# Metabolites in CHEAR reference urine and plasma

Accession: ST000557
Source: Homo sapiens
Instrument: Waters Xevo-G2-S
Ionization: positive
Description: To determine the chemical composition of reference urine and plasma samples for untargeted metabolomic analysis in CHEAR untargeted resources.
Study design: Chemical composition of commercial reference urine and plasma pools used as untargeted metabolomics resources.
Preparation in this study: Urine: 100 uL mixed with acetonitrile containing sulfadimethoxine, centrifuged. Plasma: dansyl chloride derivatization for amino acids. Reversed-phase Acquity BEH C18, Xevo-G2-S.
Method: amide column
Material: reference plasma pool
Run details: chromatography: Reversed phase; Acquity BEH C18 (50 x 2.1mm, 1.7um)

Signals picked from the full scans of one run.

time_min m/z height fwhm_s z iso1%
2.27 388.269 2.7e3 10 - -
2.27 172.117 2.4e3 7 - -
2.27 195.122 1.9e3 8 - -
2.29 634.452 6.1e3 10 1 42
2.29 767.172 5.0e3 8 1 27
2.29 239.150 4.6e3 11 - -
2.29 476.306 4.5e3 11 - -
2.29 284.205 3.2e3 8 - -
2.29 283.178 3.0e3 13 - -
2.29 328.233 2.6e3 10 - -
2.29 711.130 2.4e3 6 - -
2.29 372.262 2.0e3 9 - -
2.29 768.159 1.9e3 9 - -
2.29 141.982 1.9e3 9 - -
2.29 770.146 1.8e3 11 - -
2.29 679.491 1.7e3 12 - -
2.30 104.107 8.8e4 9 1 6
2.30 713.095 7.2e3 10 1 22
2.30 769.157 5.6e3 10 - -
2.30 344.227 5.6e3 9 - -
2.30 590.425 5.5e3 10 - -
2.30 246.170 4.6e3 8 - -
2.30 139.989 3.9e3 7 - -
2.30 678.507 2.0e3 13 - -
2.30 145.052 1.9e3 8 - -
2.32 204.123 4.1e5 8 1 9
2.32 160.133 2.4e4 8 1 6
2.32 655.032 5.6e3 9 1 20
2.32 182.985 5.2e3 11 - -
2.32 713.083 5.1e3 10 1 37
2.32 388.258 5.1e3 11 - -
2.32 811.667 5.0e3 6 1 45
2.32 678.475 4.3e3 10 - -
2.32 110.020 3.5e3 6 - -
2.32 471.105 2.8e3 11 - -
2.32 809.651 2.8e3 5 - -
2.32 97.076 2.8e3 9 - -
2.32 111.020 2.1e3 6 - -
2.32 141.958 2.1e3 7 - -
2.32 144.100 1.8e3 9 - -
2.32 85.029 1.8e3 8 - -
2.32 362.973 1.7e3 8 - -
2.34 415.042 1.9e4 12 1 15
2.34 729.593 1.6e4 6 - -
2.34 711.068 3.1e3 9 - -
2.34 731.609 2.2e3 5 - -
2.34 473.105 2.1e3 10 - -
2.34 728.587 2.0e3 4 - -
2.34 137.984 1.9e3 7 - -
2.36 701.559 7.4e4 4 1 33
2.36 703.575 7.0e4 4 1 38
2.36 358.979 2.4e4 11 1 12
2.36 675.544 1.5e4 5 - -
2.36 193.098 8.4e3 5 - -
2.36 711.095 7.9e3 11 1 33
2.36 287.981 4.7e3 6 - -
2.36 257.114 2.7e3 4 - -
2.36 729.553 2.4e3 6 - -
2.36 784.603 2.0e3 6 - -
2.36 677.550 1.9e3 4 - -
2.36 419.034 1.7e3 8 - -
2.37 137.046 2.0e4 4 - -
2.37 152.071 4.0e3 4 - -
2.37 657.029 3.8e3 12 1 22
2.37 252.062 2.3e3 7 - -
2.37 373.158 2.0e3 4 - -
2.39 480.344 3.2e4 5 - -
2.39 242.286 5.1e3 5 - -
2.39 427.279 1.6e3 11 - -
2.41 524.372 5.2e5 5 1 26
2.41 544.339 1.0e5 5 1 26
2.41 546.353 3.0e4 5 - -
2.41 568.339 1.7e4 4 - -
2.41 184.072 4.8e3 6 - -
2.41 548.367 4.8e3 6 - -
2.41 502.294 3.1e3 5 - -
2.42 522.356 2.2e5 6 1 25
2.42 1045.730 1.3e4 5 1 53
2.42 570.352 7.1e3 4 - -
2.42 542.321 3.3e3 7 - -
2.44 1019.708 7.0e4 4 1 46
2.44 1043.709 2.0e4 4 1 40
2.44 1040.677 1.2e4 4 - -
2.44 510.355 9.7e3 7 - -
2.44 1042.697 8.4e3 4 - -
2.44 1063.658 3.4e3 5 - -
2.44 1066.685 2.1e3 4 - -
2.44 1044.638 2.1e3 4 - -
2.46 520.340 2.1e5 7 1 27
2.46 991.677 1.8e5 4 1 48
2.46 1015.676 7.4e4 4 1 50
2.46 1017.694 5.7e4 4 1 44
2.46 1020.771 4.9e3 6 - -
2.47 496.341 1.1e6 6 1 24
2.47 494.324 2.0e4 4 1 31
2.47 508.376 7.7e3 9 1 33
2.47 518.311 4.5e3 7 - -
2.47 478.329 4.4e3 6 1 21
2.47 510.393 3.5e3 6 - -
2.47 572.411 2.2e3 4 - -
